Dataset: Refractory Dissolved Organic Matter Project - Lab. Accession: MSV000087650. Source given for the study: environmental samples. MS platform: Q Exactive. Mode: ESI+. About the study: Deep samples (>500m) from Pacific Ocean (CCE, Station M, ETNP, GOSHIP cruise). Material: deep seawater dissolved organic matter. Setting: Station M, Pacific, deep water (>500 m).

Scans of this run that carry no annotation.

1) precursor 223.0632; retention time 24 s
MODERATE, 5–20 %: 61.955, 91.096, 96.060, 134.021, 135.079, 149.059, 159.884, 163.074, 163.110, 167.032, 172.929, 181.100, 191.034, 195.064, 195.101, 195.117, 205.085. INTENSE, > 20 %: 223.060.

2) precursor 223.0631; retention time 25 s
MODERATE, 5–20 %: 53.974, 55.010, 69.879, 119.885, 122.113, 149.058, 149.095, 159.935, 163.038, 177.053, 195.064, 205.047, 205.084, 207.032. INTENSE, > 20 %: 163.074, 223.060.

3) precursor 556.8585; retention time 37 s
INTENSE, > 20 %: 70.065, 85.028, 87.978, 117.995, 132.015, 138.055, 142.086, 163.125, 176.820, 207.981, 275.126, 279.817, 322.811, 443.086.

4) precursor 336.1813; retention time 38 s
FAINT, ≤ 5 %: 290.139, 304.121, 318.136, 318.171, 319.127. INTENSE, > 20 %: 336.181.

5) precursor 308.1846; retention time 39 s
FAINT, ≤ 5 %: 248.090, 248.128, 262.105, 262.142, 276.088, 276.121, 290.103, 290.136, 290.178. INTENSE, > 20 %: 308.187.

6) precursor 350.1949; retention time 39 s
FAINT, ≤ 5 %: 244.097, 258.114, 272.092, 272.129, 276.088, 286.108, 290.107, 290.140, 300.121, 304.084, 304.120, 304.155, 305.114, 314.104, 314.138, 318.099, 318.135, 322.131, 332.078, 332.115, 332.151, 332.186, 333.108. INTENSE, > 20 %: 350.196.

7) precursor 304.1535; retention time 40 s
FAINT, ≤ 5 %: 230.118, 244.097, 244.133, 258.113, 258.150, 272.093, 272.126, 276.087, 276.124, 286.108, 286.147, 286.183. INTENSE, > 20 %: 304.155.

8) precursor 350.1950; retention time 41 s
FAINT, ≤ 5 %: 286.107, 290.104, 290.138, 304.118, 318.134, 332.117, 332.150, 332.185. INTENSE, > 20 %: 350.195.

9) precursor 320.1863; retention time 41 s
FAINT, ≤ 5 %: 274.109, 288.121, 292.117, 302.105, 302.140, 302.176. INTENSE, > 20 %: 320.185.

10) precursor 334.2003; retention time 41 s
FAINT, ≤ 5 %: 52.893, 63.908, 138.892, 203.851, 205.929, 231.743, 274.110, 274.144, 288.126, 302.104, 302.140, 316.085, 316.120, 316.157, 316.193, 330.161. INTENSE, > 20 %: 334.202.

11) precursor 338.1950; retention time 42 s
FAINT, ≤ 5 %: 81.952, 118.940, 185.830, 232.133, 246.113, 250.109, 260.093, 260.133, 264.162, 278.104, 278.139, 288.148, 292.120, 292.154, 292.235, 293.111, 302.104, 306.100, 306.135, 307.056, 320.077, 320.150, 320.186. MODERATE, 5–20 %: 320.116. INTENSE, > 20 %: 338.197.

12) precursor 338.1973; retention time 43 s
FAINT, ≤ 5 %: 78.924, 86.938, 97.859, 140.033, 193.135, 200.011, 232.097, 246.076, 248.125, 260.054, 269.947, 274.107, 278.102, 278.138, 288.086, 288.122, 292.117, 306.097, 306.131, 320.114, 320.149. INTENSE, > 20 %: 338.195.

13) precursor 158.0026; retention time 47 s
FAINT, ≤ 5 %: 120.023, 130.007. MODERATE, 5–20 %: 97.007, 106.991, 148.018, 158.002. INTENSE, > 20 %: 125.002.

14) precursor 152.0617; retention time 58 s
FAINT, ≤ 5 %: 110.059, 124.075, 124.111, 128.986, 134.058. INTENSE, > 20 %: 152.061.

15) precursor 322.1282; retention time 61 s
MODERATE, 5–20 %: 52.998, 56.034, 59.086, 65.925, 72.903, 78.024, 87.971, 100.853, 143.963, 172.925, 174.091, 191.106, 197.809, 218.079, 260.092, 261.123, 278.104, 291.130, 295.097. INTENSE, > 20 %: 233.128, 234.111, 277.081, 277.117, 291.098, 295.130, 305.113, 305.148, 306.096.

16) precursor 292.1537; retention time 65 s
FAINT, ≤ 5 %: 54.895, 84.947, 102.089, 130.086, 145.116, 218.011, 232.135, 246.075, 246.112, 249.078, 257.101, 260.091, 270.004, 284.877. INTENSE, > 20 %: 292.155.

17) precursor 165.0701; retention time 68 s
FAINT, ≤ 5 %: 63.069, 73.961, 84.904, 109.064, 115.877, 119.085, 119.884, 123.080, 136.964, 137.023, 137.059, 137.095, 147.080, 157.819, 160.951. INTENSE, > 20 %: 165.069.

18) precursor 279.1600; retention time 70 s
MODERATE, 5–20 %: 84.107, 96.053, 99.121, 102.033, 147.080, 180.964, 199.069, 205.939. INTENSE, > 20 %: 149.023, 159.080, 177.090, 191.106, 219.101, 219.138, 223.074, 233.153, 236.940, 247.055, 250.183, 251.104, 261.087, 261.123.

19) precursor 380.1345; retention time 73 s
MODERATE, 5–20 %: 51.998, 64.933, 95.004, 132.085, 137.840, 137.889, 142.036, 204.932, 214.965, 220.977, 234.111, 241.747, 276.900, 317.068, 318.192, 335.079, 349.136, 363.078. INTENSE, > 20 %: 317.107, 321.108, 335.119, 345.106, 349.100, 363.118, 363.155.

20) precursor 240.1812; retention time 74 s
INTENSE, > 20 %: 79.898, 90.096, 105.846, 113.084, 161.003, 168.088, 168.170, 194.117, 208.097, 208.132, 216.103, 222.075, 222.112.

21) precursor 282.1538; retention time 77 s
MODERATE, 5–20 %: 55.060, 63.063, 63.939, 77.897, 103.965, 236.943. INTENSE, > 20 %: 222.111, 236.128, 250.069, 250.107, 264.086, 264.121, 264.159.

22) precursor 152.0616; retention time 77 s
FAINT, ≤ 5 %: 110.060, 114.056, 124.075, 134.058. INTENSE, > 20 %: 152.061.

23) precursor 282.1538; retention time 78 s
INTENSE, > 20 %: 56.039, 68.017, 150.997, 181.029, 205.856, 222.111, 229.774, 236.090, 241.102, 250.107, 264.084, 264.123, 264.161, 277.837.

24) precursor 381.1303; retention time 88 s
FAINT, ≤ 5 %: 52.907, 102.133, 244.974. MODERATE, 5–20 %: 54.897, 96.958, 144.186, 180.064, 227.892, 229.085, 233.113, 238.895, 247.938, 289.109, 293.111, 303.090, 307.128, 310.092, 317.108, 319.124, 321.105, 335.085, 345.107, 349.103, 363.154. INTENSE, > 20 %: 335.122, 363.116, 381.127.

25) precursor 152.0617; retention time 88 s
FAINT, ≤ 5 %: 107.959, 110.060, 124.075, 129.020. INTENSE, > 20 %: 152.061.

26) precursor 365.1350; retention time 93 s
FAINT, ≤ 5 %: 61.992, 63.923, 70.009, 111.037, 111.965, 125.880, 126.003, 128.875, 146.950, 178.060, 247.093, 321.108, 321.143. MODERATE, 5–20 %: 218.134, 301.108, 305.111, 319.090, 319.127, 329.109, 333.107, 333.140, 347.085, 347.157. INTENSE, > 20 %: 347.122, 365.133.

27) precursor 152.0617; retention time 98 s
FAINT, ≤ 5 %: 107.959, 110.059, 124.075, 134.060. INTENSE, > 20 %: 152.061.

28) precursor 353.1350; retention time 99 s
FAINT, ≤ 5 %: 161.059, 168.839, 179.178, 227.073, 261.112, 275.101, 278.281, 279.096, 282.340, 292.084, 292.117, 309.139, 314.250, 327.365, 329.152, 333.929, 335.157. MODERATE, 5–20 %: 289.116, 293.111, 307.087, 307.127, 308.112, 317.110, 321.104, 335.085. INTENSE, > 20 %: 335.122, 353.134.

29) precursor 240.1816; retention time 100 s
MODERATE, 5–20 %: 77.003, 125.076, 180.064, 180.099, 212.829, 212.906, 222.075. INTENSE, > 20 %: 133.086, 195.122, 208.060, 208.132, 222.112, 222.148.

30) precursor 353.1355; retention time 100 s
FAINT, ≤ 5 %: 59.046, 62.957, 125.883, 203.104, 205.084, 239.104, 246.111, 264.085, 289.117, 290.102, 292.117, 293.109, 300.320, 307.161, 307.671, 317.144, 321.141, 340.191. MODERATE, 5–20 %: 307.090, 307.128, 309.145, 317.107, 318.095, 321.106, 335.084, 335.159, 336.106. INTENSE, > 20 %: 335.122, 353.133.
